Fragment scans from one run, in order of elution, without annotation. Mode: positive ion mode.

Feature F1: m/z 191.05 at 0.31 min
MZ,relative abundance
144.9821,100
129.9586,99
145.9899,92
116.9871,45
175.0488,35
175.9640,23
119.0027,20
146.9978,18
162.9927,15
98.9767,9
145.0265,7
162.9559,7
120.0239,6
163.0377,5
126.9717,5
126.9823,4
100.9925,4
164.0009,4

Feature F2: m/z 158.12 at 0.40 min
MZ,relative abundance
140.1070,100
114.0913,39
113.0597,11
141.1387,4
106.9920,3
96.9610,3

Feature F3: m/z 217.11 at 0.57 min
MZ,relative abundance
155.0703,100
199.0966,49
173.0808,48
111.0441,7
111.0804,4

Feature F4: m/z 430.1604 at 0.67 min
MZ,relative abundance
320.9193,100
385.1033,67
318.9224,51
342.0177,36
208.9532,29
210.9504,14
360.0289,12
413.0781,11
319.9244,10
120.0233,8
341.0187,7
368.0769,7
165.9457,6
428.0737,6
115.0009,5
359.0287,5
267.9344,5
396.9178,5

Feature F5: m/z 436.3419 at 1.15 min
MZ,relative abundance
391.2845,100
337.9727,22
337.2322,21
336.2280,18
324.9121,10
226.1909,9
392.8380,7
410.9155,6
227.1954,6
391.2064,6
357.9866,5
216.1626,5
314.9125,5
165.9372,5
253.8859,5
344.2217,5
113.0256,5
289.9352,5

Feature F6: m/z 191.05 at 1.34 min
MZ,relative abundance
144.9821,100
129.9586,94
145.9900,68
116.9872,46
175.0489,39
119.0029,20
175.9642,19
146.9978,14
162.9925,13
162.9563,9
98.9765,8
116.9955,6
120.0236,6
145.0270,6
163.0379,5
126.9714,5
100.9922,4
119.0116,3

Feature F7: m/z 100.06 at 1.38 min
MZ,relative abundance
72.0681,100
72.0807,22
60.9714,6
91.0650,6
63.0744,6
88.9641,6
70.0575,6
89.1266,6
70.8871,6
95.9562,5
78.1105,5

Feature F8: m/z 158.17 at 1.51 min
MZ,relative abundance
140.1070,100
114.0913,36
113.0597,12
96.9609,8
106.9920,4
116.9766,4
114.9716,4
120.0237,4

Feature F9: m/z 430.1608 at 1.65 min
MZ,relative abundance
320.9193,100
385.1034,59
318.9220,50
208.9532,24
342.0177,21
319.9247,11
360.0277,10
120.0237,8
210.9508,7
368.0769,7
364.0985,5
271.0438,4
337.3709,4
412.7840,4
422.1901,4
370.8753,4
167.0547,4
119.1532,4

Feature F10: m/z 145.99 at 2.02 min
MZ,relative abundance
117.9950,100
129.1023,45
118.0187,23
129.0236,14
136.0056,9
99.9846,9
130.9989,8
117.9588,6
121.0044,5
72.0806,5
135.8442,4

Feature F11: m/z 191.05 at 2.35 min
MZ,relative abundance
144.9821,100
129.9587,91
145.9899,83
116.9872,41
175.0488,26
119.0028,24
175.9642,19
98.9765,12
146.9977,12
162.9564,12
162.9927,12
145.0271,7
163.0372,4
136.0057,4
120.0234,4
173.0971,4
128.9982,4
126.9715,4

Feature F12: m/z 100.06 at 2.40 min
MZ,relative abundance
72.0681,100
72.0807,15
72.9334,7
96.9757,6
61.8991,6

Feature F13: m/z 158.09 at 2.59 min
MZ,relative abundance
140.1070,100
114.0914,39
113.0597,11

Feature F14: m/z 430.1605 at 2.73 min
MZ,relative abundance
385.1030,100
320.9193,79
318.9220,32
342.0173,20
368.0764,13
208.9534,11
413.0761,11
319.9247,10
360.0280,9
331.7967,7
210.9508,6
341.0186,6
169.1919,5
385.8094,5
398.9760,5
345.8805,5
398.7900,5
133.9787,5

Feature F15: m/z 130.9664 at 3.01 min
MZ,relative abundance
112.9559,100
130.9665,53
120.0236,19

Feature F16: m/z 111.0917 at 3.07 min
MZ,relative abundance
93.0698,100
83.0605,68
108.1050,63
61.9436,54
77.0926,51

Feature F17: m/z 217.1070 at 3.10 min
MZ,relative abundance
155.0703,100
199.0965,48
173.0808,48
120.0236,6
111.0441,6
111.0804,3

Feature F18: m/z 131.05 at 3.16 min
MZ,relative abundance
112.9559,100
120.0237,36
89.9397,3

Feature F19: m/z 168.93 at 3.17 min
MZ,relative abundance
120.0236,100
125.9737,42
150.9144,8
151.0755,5
138.0341,5
127.0391,4
139.9526,4

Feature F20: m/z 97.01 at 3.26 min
MZ,relative abundance
78.9970,100
97.0076,12

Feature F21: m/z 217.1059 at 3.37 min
MZ,relative abundance
155.0703,100
199.0965,46
173.0808,45
120.0236,6
111.0441,6
111.0805,4

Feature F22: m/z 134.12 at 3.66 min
MZ,relative abundance
116.1071,100
72.0807,43
106.0079,23
120.0238,8
106.0448,4
90.0493,4

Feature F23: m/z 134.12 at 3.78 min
MZ,relative abundance
116.1070,100
106.0079,47
72.0807,34
120.0236,15
90.0494,8
106.0443,7
116.0287,5
106.9918,3

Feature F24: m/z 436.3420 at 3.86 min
MZ,relative abundance
391.2844,100
337.2319,56
336.2281,40
418.3273,29
120.0237,26
226.1916,24
227.1948,20
210.1495,11
417.3235,10
210.1669,7
230.2800,7
226.8859,7
211.1528,6
324.9147,6
220.0862,6
206.8889,6
271.7799,6
278.0923,6

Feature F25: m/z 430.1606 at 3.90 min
MZ,relative abundance
385.1030,100
320.9189,34
318.9225,20
120.0236,18
413.0763,14
208.9532,12
413.9272,11
368.0759,9
342.0174,6
298.1485,5
285.8270,5
416.8882,5
105.1332,5
266.0498,5
202.9199,5
382.0036,4

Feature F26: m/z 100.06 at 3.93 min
MZ,relative abundance
72.0681,100
72.0806,14
75.9144,7
80.0079,6
87.0665,6
96.0785,5

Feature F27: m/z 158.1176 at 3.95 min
MZ,relative abundance
140.1070,100
114.0914,38
113.0597,10
106.9920,6
120.0237,6
116.9762,5

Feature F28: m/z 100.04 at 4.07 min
MZ,relative abundance
72.0682,100
72.0807,18
71.9863,6
77.1052,6
74.0371,6
77.9479,6
81.9874,6

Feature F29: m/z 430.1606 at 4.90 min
MZ,relative abundance
385.1031,100
384.7660,60
320.9193,54
402.7765,33
318.9220,28
208.9537,10
368.0742,8
331.7955,6
385.7763,6
205.2167,6
143.1068,5
124.9726,5
171.0135,5
153.0836,5
278.0675,5
139.8743,4
238.0786,4
163.9560,4

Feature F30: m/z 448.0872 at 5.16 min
MZ,relative abundance
385.0753,100
404.1175,27
430.0561,24
429.0728,20
412.0466,15
387.0909,15
430.1335,14
403.0983,12
404.0784,11
384.0729,9
359.0602,7
376.0615,6
377.0582,6
411.0635,4
394.0364,4
376.0229,4
130.1603,3
385.1146,3

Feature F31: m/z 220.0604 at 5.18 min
MZ,relative abundance
192.0445,100
192.0291,53
210.0551,11
174.0187,8
164.0495,6
177.0184,4

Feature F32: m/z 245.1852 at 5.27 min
MZ,relative abundance
209.1649,100
227.1755,58
100.1121,17
117.1386,8
210.1489,6
228.1230,5

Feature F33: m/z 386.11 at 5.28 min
MZ,relative abundance
368.0766,100
369.0800,17
350.0660,11

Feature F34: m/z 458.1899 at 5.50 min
MZ,relative abundance
414.1378,100
440.8787,11
413.1330,8
441.8720,8
396.1279,7

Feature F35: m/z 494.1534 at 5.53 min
MZ,relative abundance
449.0982,100
476.8398,46
475.8429,41
477.0731,7
467.0518,6

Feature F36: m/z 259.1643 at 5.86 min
MZ,relative abundance
241.1548,100
242.1388,94
114.0914,17
128.0707,8
224.1285,6
114.1278,5

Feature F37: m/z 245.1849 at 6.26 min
MZ,relative abundance
209.1648,100
227.1754,58
100.1121,19
117.1387,8
210.1488,8

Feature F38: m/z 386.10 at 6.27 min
MZ,relative abundance
368.0768,100
350.0662,13
369.0802,11
341.1806,3

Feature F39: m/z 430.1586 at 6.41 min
MZ,relative abundance
386.0872,100
320.9190,19
318.9222,11
413.0769,4

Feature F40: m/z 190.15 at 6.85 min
MZ,relative abundance
172.1333,100
120.0237,85
149.0005,30
167.0111,20
138.0342,7
118.0080,6
114.0914,6
162.0537,5
58.0647,5
146.0306,4
146.0392,4
172.0180,4
119.9510,4
146.0029,3
154.1229,3
144.0239,3

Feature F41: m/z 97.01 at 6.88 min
MZ,relative abundance
78.9969,100
97.0076,11
60.9865,3

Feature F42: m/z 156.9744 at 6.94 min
MZ,relative abundance
120.0236,100
138.9638,90
156.9744,77
138.0342,13

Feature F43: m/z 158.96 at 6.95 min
MZ,relative abundance
140.9528,100
158.9634,90
120.0236,73
132.0237,18
118.0080,11
138.0342,9
150.0342,7
136.0186,6

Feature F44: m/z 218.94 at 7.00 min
MZ,relative abundance
218.9426,100
120.0236,67
200.9321,62
200.9196,10
138.0342,9

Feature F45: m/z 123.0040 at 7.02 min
MZ,relative abundance
120.0236,100
104.9934,73
123.0040,45
104.9763,11

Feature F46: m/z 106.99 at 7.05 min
MZ,relative abundance
78.9970,100
97.0076,11
60.9865,3

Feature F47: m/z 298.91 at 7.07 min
MZ,relative abundance
298.9087,100
280.8981,61
120.0236,15

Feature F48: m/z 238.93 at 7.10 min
MZ,relative abundance
120.0236,100
220.9192,20
238.9296,19
211.9900,10
220.9903,9
210.9782,8
138.0342,8
197.9012,7
215.9114,4

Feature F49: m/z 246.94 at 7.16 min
MZ,relative abundance
246.9375,100
228.9269,63
120.0236,23

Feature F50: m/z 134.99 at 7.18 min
MZ,relative abundance
120.0236,100
106.9920,11

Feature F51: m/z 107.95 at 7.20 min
MZ,relative abundance
89.9399,100
78.9970,81
97.0077,9

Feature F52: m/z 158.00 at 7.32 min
MZ,relative abundance
120.0236,100
106.9920,96
116.9763,82
139.9634,8
138.0342,8
78.9969,3

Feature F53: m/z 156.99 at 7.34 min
MZ,relative abundance
138.9638,100
120.0237,74
138.0341,5
113.9637,3

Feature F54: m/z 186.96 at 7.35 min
MZ,relative abundance
120.0237,100
168.9478,29
186.9584,26
158.9635,11
138.0342,9
145.9298,7
160.0187,4
142.9665,4
169.0187,3
114.9715,3

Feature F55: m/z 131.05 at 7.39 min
MZ,relative abundance
120.0237,100
112.9559,18

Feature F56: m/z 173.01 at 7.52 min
MZ,relative abundance
120.0236,100
173.0137,12
155.0033,11
155.0703,8
138.0342,8

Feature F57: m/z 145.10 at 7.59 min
MZ,relative abundance
120.0237,100
127.0083,46
138.0342,12
128.0706,9
101.0290,3
100.1122,3

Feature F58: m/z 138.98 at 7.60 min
MZ,relative abundance
120.0237,100
120.9713,48
138.9819,26
94.9919,22
78.9970,6
121.0396,6

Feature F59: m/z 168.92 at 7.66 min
MZ,relative abundance
120.0237,100
140.9528,18
158.9634,16
138.0342,10
142.0079,4

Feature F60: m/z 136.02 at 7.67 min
MZ,relative abundance
117.9348,100
120.0236,24
107.9504,21
118.0080,12
136.0186,7
89.9398,4

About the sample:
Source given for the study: environmental samples
Mass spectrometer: LTQ Orbitrap Velos Pro
Treatment: DBNPA biocide
Material: stream water
Time: day 0
Microcosm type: biotic
Health: hydraulic fracturing impacted
Setting: Laurel stream
Project: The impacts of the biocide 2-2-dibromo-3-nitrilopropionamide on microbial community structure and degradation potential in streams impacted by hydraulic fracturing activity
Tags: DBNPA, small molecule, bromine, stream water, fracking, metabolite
